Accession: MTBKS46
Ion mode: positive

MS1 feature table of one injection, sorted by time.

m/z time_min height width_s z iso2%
292.084 22.12 3.2e5 75 - -
177.034 22.17 6.1e5 44 - -
238.049 22.17 4.1e5 19 - -
174.034 22.17 4.0e5 78 - -
288.032 22.17 4.0e5 44 - -
156.991 22.17 3.3e5 82 - -
177.992 22.17 3.2e5 138 - -
110.020 22.17 3.0e5 88 - -
207.159 22.17 2.8e5 47 - -
225.091 22.17 2.6e5 25 - -
172.956 22.17 2.5e5 116 - -
188.054 22.17 2.4e5 19 - -
170.534 22.17 2.0e5 91 - -
112.018 22.17 1.9e5 31 - -
135.945 22.17 1.9e5 19 - -
420.319 22.22 6.6e5 50 - -
186.981 22.22 4.6e5 25 - -
115.964 22.22 2.6e5 25 - -
158.986 22.22 2.4e5 78 - -
229.141 22.22 2.1e5 31 - -
134.987 22.22 2.0e5 38 - -
174.957 22.22 1.5e5 28 - -
154.990 22.28 3.4e5 38 - -
143.959 22.28 2.8e5 25 - -
255.970 22.28 2.7e5 13 - -
214.090 22.33 4.1e5 22 - -
167.530 22.33 1.8e5 13 - -
201.976 22.38 5.0e5 104 - -
202.012 22.38 3.6e5 50 - -
174.021 22.38 3.1e5 85 - -
178.990 22.38 2.6e5 16 - -
201.102 22.38 2.5e5 85 - -
216.028 22.38 2.4e5 41 - -
159.969 22.38 2.2e5 22 - -
117.959 22.38 1.5e5 35 - -
135.101 22.38 1.5e5 31 - -
218.044 22.43 4.6e5 35 - -
238.050 22.43 4.4e5 56 - -
185.985 22.43 3.9e5 110 - -
284.911 22.43 2.6e5 16 - -
196.006 22.43 1.8e5 35 - -
156.991 22.49 3.2e5 22 - -
140.996 22.49 1.7e5 25 - -
150.021 22.49 1.5e5 28 - -
113.976 22.49 1.4e5 19 - -
255.970 22.54 3.4e5 31 - -
156.011 22.54 2.9e5 44 - -
158.986 22.54 2.5e5 19 - -
420.091 22.54 2.1e5 35 - -
182.985 22.59 6.1e5 31 - -
270.022 22.59 3.7e5 97 - -
158.525 22.59 3.7e5 35 - -
197.014 22.59 3.1e5 94 - -
113.060 22.59 2.7e5 53 - -
158.974 22.59 2.5e5 28 - -
140.995 22.59 2.0e5 44 - -
160.985 22.59 1.9e5 19 - -
229.097 22.59 1.8e5 13 - -
100.510 22.64 3.8e5 82 - -
225.091 22.64 3.4e5 31 - -
238.449 22.64 2.7e5 28 - -
160.989 22.64 2.5e5 116 - -
130.979 22.64 2.4e5 141 - -
177.034 22.69 5.2e5 31 - -
201.976 22.69 4.7e5 19 - -
202.016 22.69 3.7e5 41 - -
241.884 22.69 3.3e5 50 - -
159.969 22.69 3.2e5 41 - -
203.971 22.69 2.5e5 135 - -
149.023 22.69 2.2e5 31 - -
188.054 22.69 2.1e5 25 - -
216.028 22.69 2.1e5 56 - -
216.045 22.69 1.9e5 28 - -
218.043 22.75 1.8e5 19 - -
134.987 22.75 1.6e5 28 - -
202.996 22.75 1.6e5 19 - -
170.033 22.80 6.4e5 47 - -
218.044 22.80 4.9e5 44 - -
174.034 22.80 3.9e5 44 - -
157.083 22.80 2.9e5 104 - -
156.011 22.80 2.8e5 75 - -
203.000 22.80 2.3e5 19 - -
126.998 22.80 2.2e5 85 - -
223.063 22.80 2.1e5 47 - -
115.964 22.80 1.6e5 31 - -
141.983 22.80 1.3e5 41 - -
113.964 22.85 4.5e5 47 - -
171.099 22.85 2.0e5 60 - -
144.958 22.85 1.7e5 44 - -
158.525 22.90 5.1e5 97 - -
201.976 22.90 4.7e5 41 - -
391.228 22.90 3.8e5 100 - -
207.159 22.90 2.8e5 75 - -
200.000 22.90 2.6e5 47 - -
275.164 22.96 4.4e5 19 - -
174.021 22.96 3.2e5 28 - -
255.970 22.96 3.1e5 22 - -
158.974 22.96 3.1e5 28 - -
157.083 22.96 3.1e5 100 - -
178.991 22.96 2.9e5 88 - -
